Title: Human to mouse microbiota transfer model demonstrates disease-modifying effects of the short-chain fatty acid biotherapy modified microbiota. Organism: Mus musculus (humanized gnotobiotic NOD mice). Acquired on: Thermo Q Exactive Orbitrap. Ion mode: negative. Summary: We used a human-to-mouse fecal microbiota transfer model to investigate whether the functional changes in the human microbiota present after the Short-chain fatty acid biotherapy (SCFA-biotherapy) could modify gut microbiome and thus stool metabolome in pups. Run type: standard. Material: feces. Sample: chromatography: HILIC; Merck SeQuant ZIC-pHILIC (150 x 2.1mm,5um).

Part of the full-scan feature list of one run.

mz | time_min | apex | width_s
170.9970 | 28.17 | 5.9e4 | 7
135.0451 | 28.17 | 4.9e4 | 32
491.3084 | 28.18 | 4.1e4 | 7
85.9994 | 28.18 | 4.0e4 | 6
309.1221 | 28.20 | 7.0e4 | 45
214.8328 | 28.20 | 5.4e4 | 10
111.0562 | 28.20 | 4.9e4 | 5
139.0070 | 28.20 | 3.8e4 | 9
118.9419 | 28.20 | 3.7e4 | 10
198.9544 | 28.20 | 3.5e4 | 7
150.0670 | 28.20 | 3.3e4 | 6
534.2554 | 28.21 | 9.4e4 | 41
297.1528 | 28.21 | 4.7e4 | 5
158.9440 | 28.21 | 3.6e4 | 8
451.2628 | 28.23 | 7.6e4 | 11
903.6634 | 28.23 | 6.0e4 | 20
157.0869 | 28.23 | 5.6e4 | 26
163.0621 | 28.23 | 4.7e4 | 8
289.1597 | 28.25 | 8.8e4 | 19
757.4229 | 28.25 | 5.6e4 | 23
286.0436 | 28.25 | 5.2e4 | 10
110.0245 | 28.25 | 4.9e4 | 7
182.9232 | 28.25 | 3.2e4 | 6
127.8971 | 28.26 | 1.1e5 | 12
286.0785 | 28.26 | 5.3e4 | 29
243.1964 | 28.26 | 4.6e4 | 28
124.0014 | 28.26 | 3.6e4 | 19
92.0656 | 28.26 | 3.3e4 | 12
185.1545 | 28.28 | 6.1e4 | 41
134.8652 | 28.28 | 5.9e4 | 46
451.3936 | 28.28 | 5.8e4 | 19
132.8677 | 28.31 | 8.0e4 | 31
227.1660 | 28.31 | 7.9e4 | 20
491.3080 | 28.31 | 6.4e4 | 5
143.0825 | 28.31 | 5.3e4 | 17
743.5024 | 28.31 | 5.3e4 | 23
92.0252 | 28.31 | 4.0e4 | 12
228.9573 | 28.32 | 4.4e4 | 6
145.9786 | 28.32 | 4.0e4 | 10
160.9113 | 28.32 | 3.9e4 | 25
274.1812 | 28.32 | 3.5e4 | 16
98.9666 | 28.34 | 1.7e5 | 20
225.1519 | 28.34 | 7.4e4 | 28
247.9377 | 28.34 | 4.8e4 | 16
601.2559 | 28.34 | 3.6e4 | 7
558.2905 | 28.34 | 3.2e4 | 14
315.0145 | 28.35 | 1.8e5 | 34
95.9800 | 28.35 | 1.6e5 | 32
123.9886 | 28.35 | 7.7e4 | 101
355.1874 | 28.35 | 5.5e4 | 19
287.1616 | 28.35 | 5.5e4 | 11
763.4700 | 28.35 | 4.7e4 | 5
226.1809 | 28.35 | 3.4e4 | 9
714.4756 | 28.37 | 1.5e5 | 35
532.2578 | 28.37 | 1.2e5 | 36
294.1350 | 28.37 | 6.5e4 | 13
170.9967 | 28.37 | 4.9e4 | 7
283.2474 | 28.37 | 4.9e4 | 22
101.0242 | 28.37 | 4.6e4 | 31
514.1984 | 28.37 | 4.5e4 | 13
220.9363 | 28.37 | 3.8e4 | 7
140.9192 | 28.38 | 7.0e4 | 37
846.4586 | 28.38 | 6.4e4 | 43
759.4182 | 28.38 | 4.2e4 | 6
333.0251 | 28.40 | 1.1e5 | 23
139.0070 | 28.40 | 5.2e4 | 9
172.9577 | 28.40 | 4.5e4 | 19
100.9890 | 28.40 | 4.0e4 | 11
142.9171 | 28.41 | 6.7e4 | 37
255.2054 | 28.41 | 6.4e4 | 31
283.2519 | 28.41 | 5.4e4 | 22
246.1495 | 28.43 | 6.9e4 | 15
225.1242 | 28.43 | 6.2e4 | 11
738.5118 | 28.45 | 6.2e4 | 22
286.1775 | 28.45 | 4.2e4 | 19
158.9116 | 28.45 | 3.9e4 | 20
144.9811 | 28.45 | 3.8e4 | 15
620.2905 | 28.46 | 5.1e4 | 12
789.5473 | 28.46 | 4.0e4 | 6
142.0507 | 28.46 | 3.7e4 | 15
182.0094 | 28.46 | 3.2e4 | 12
93.0344 | 28.48 | 1.6e5 | 20
98.9667 | 28.48 | 1.2e5 | 169
146.0246 | 28.48 | 5.3e4 | 28
619.2928 | 28.48 | 5.3e4 | 45
784.4605 | 28.48 | 3.2e4 | 13
167.9525 | 28.49 | 4.0e4 | 70
147.0675 | 28.51 | 2.0e5 | 6
121.0518 | 28.51 | 1.9e5 | 6
138.0671 | 28.51 | 1.8e5 | 6
95.0249 | 28.51 | 1.8e5 | 7
186.0783 | 28.51 | 1.7e5 | 6
118.0410 | 28.51 | 1.6e5 | 6
121.0406 | 28.51 | 1.5e5 | 5
177.0781 | 28.51 | 1.5e5 | 7
135.0562 | 28.51 | 8.9e4 | 4
111.0200 | 28.51 | 8.6e4 | 5
125.0355 | 28.51 | 7.5e4 | 7
117.0194 | 28.51 | 7.1e4 | 11
113.0355 | 28.51 | 6.6e4 | 6
138.0308 | 28.51 | 5.9e4 | 10
143.0351 | 28.51 | 5.4e4 | 12
513.2881 | 28.51 | 5.1e4 | 12
146.0723 | 28.51 | 5.0e4 | 12
114.0196 | 28.51 | 4.4e4 | 9
119.0351 | 28.51 | 4.0e4 | 17
293.1940 | 28.54 | 4.0e4 | 9
396.9883 | 28.54 | 3.5e4 | 65
130.0872 | 28.54 | 3.5e4 | 14
122.0246 | 28.54 | 3.4e4 | 12
94.9928 | 28.55 | 1.0e5 | 10
120.0453 | 28.55 | 4.4e4 | 10
966.6636 | 28.55 | 3.3e4 | 7
116.9283 | 28.55 | 3.2e4 | 32
253.1443 | 28.57 | 3.2e4 | 8
249.1493 | 28.62 | 4.6e4 | 15
759.4207 | 28.62 | 3.8e4 | 8
251.0312 | 28.63 | 4.7e4 | 57
273.0760 | 28.63 | 4.7e4 | 56
170.9967 | 28.63 | 3.3e4 | 13
94.9928 | 28.71 | 7.9e4 | 25
130.0409 | 28.86 | 2.0e5 | 4
150.0671 | 28.86 | 2.0e5 | 4
159.0671 | 28.86 | 1.9e5 | 4
171.0668 | 28.86 | 1.8e5 | 4
133.0518 | 28.86 | 1.7e5 | 5
123.0563 | 28.86 | 1.7e5 | 4
124.0515 | 28.86 | 1.7e5 | 4
121.0518 | 28.86 | 1.7e5 | 5
111.0562 | 28.86 | 1.6e5 | 4
105.0457 | 28.86 | 1.5e5 | 4
110.0358 | 28.86 | 1.5e5 | 4
134.0359 | 28.86 | 1.5e5 | 4
147.0673 | 28.86 | 1.4e5 | 4
97.0406 | 28.86 | 1.3e5 | 4
157.0512 | 28.86 | 1.3e5 | 4
175.0623 | 28.86 | 1.3e5 | 6
177.0782 | 28.86 | 1.2e5 | 6
118.0410 | 28.86 | 1.2e5 | 4
186.0782 | 28.86 | 1.2e5 | 4
138.0671 | 28.86 | 1.2e5 | 4
95.0249 | 28.86 | 1.2e5 | 4
107.0249 | 28.86 | 1.1e5 | 9
149.0467 | 28.86 | 1.1e5 | 5
162.0671 | 28.86 | 1.0e5 | 4
189.0779 | 28.86 | 9.4e4 | 6
173.0828 | 28.86 | 9.0e4 | 7
121.0406 | 28.86 | 8.6e4 | 4
187.0618 | 28.86 | 8.5e4 | 5
93.0093 | 28.86 | 8.4e4 | 5
161.0465 | 28.86 | 7.6e4 | 7
135.0562 | 28.86 | 5.4e4 | 6
127.0511 | 28.86 | 5.0e4 | 5
185.0824 | 28.86 | 4.7e4 | 7
152.0465 | 28.86 | 4.3e4 | 5
201.0776 | 28.86 | 4.1e4 | 7
173.0462 | 28.86 | 4.0e4 | 6
316.0449 | 28.86 | 3.4e4 | 58
169.9286 | 28.89 | 9.4e4 | 69
223.9188 | 28.94 | 4.6e4 | 130
464.8587 | 28.94 | 3.2e4 | 55
292.9222 | 29.02 | 6.2e4 | 60
186.9584 | 29.06 | 4.0e4 | 62
252.9301 | 29.10 | 6.9e4 | 60
356.9959 | 29.11 | 4.1e4 | 80
358.8940 | 29.13 | 6.7e4 | 61
398.8871 | 29.13 | 3.8e4 | 68
291.9274 | 29.15 | 6.4e4 | 139
119.9468 | 29.23 | 3.7e4 | 116
98.9489 | 29.31 | 7.2e4 | 23
107.0361 | 29.60 | 1.4e5 | 8
147.0674 | 29.60 | 3.5e4 | 5
121.0518 | 30.17 | 4.2e4 | 5
145.0517 | 30.98 | 2.0e5 | 4
130.0409 | 30.98 | 1.6e5 | 4
163.0623 | 30.98 | 1.5e5 | 4
120.0566 | 30.98 | 1.5e5 | 4
131.0359 | 30.98 | 1.4e5 | 4
148.0515 | 30.98 | 1.4e5 | 4
123.0562 | 30.98 | 1.2e5 | 6
121.0518 | 30.98 | 1.1e5 | 4
150.0671 | 30.98 | 1.1e5 | 4
122.0359 | 30.98 | 1.0e5 | 4
133.0518 | 30.98 | 1.0e5 | 4
118.0410 | 30.98 | 9.4e4 | 4
159.0670 | 30.98 | 9.4e4 | 4
147.0674 | 30.98 | 9.3e4 | 6
134.0359 | 30.98 | 8.5e4 | 5
186.0781 | 30.98 | 7.1e4 | 4
162.0673 | 30.98 | 7.0e4 | 8
177.0782 | 30.98 | 5.7e4 | 7
175.0623 | 30.98 | 5.5e4 | 7
189.0777 | 30.98 | 5.4e4 | 6
172.0626 | 30.98 | 4.6e4 | 5
187.0616 | 30.98 | 4.1e4 | 8
198.0779 | 30.98 | 3.9e4 | 8
135.0564 | 30.98 | 3.8e4 | 7
173.0828 | 30.98 | 3.7e4 | 6
134.0723 | 30.98 | 3.5e4 | 7
173.0462 | 30.98 | 3.5e4 | 9
201.0774 | 30.98 | 3.2e4 | 8
107.0361 | 31.16 | 2.1e5 | 4
121.0518 | 31.16 | 1.7e5 | 4
136.0515 | 31.16 | 1.6e5 | 4
122.0359 | 31.16 | 1.1e5 | 4
148.0515 | 31.16 | 9.4e4 | 4
175.0623 | 31.16 | 5.5e4 | 5
165.0409 | 31.16 | 4.4e4 | 4
149.0467 | 31.16 | 4.3e4 | 5
125.0354 | 31.16 | 4.1e4 | 6
189.0777 | 31.16 | 3.8e4 | 5
108.0202 | 31.16 | 3.2e4 | 10
98.9667 | 31.26 | 7.9e4 | 23
90.9712 | 31.39 | 1.1e5 | 13
145.0517 | 31.40 | 9.6e4 | 5
163.0624 | 31.40 | 7.4e4 | 5
186.0781 | 31.40 | 4.4e4 | 5
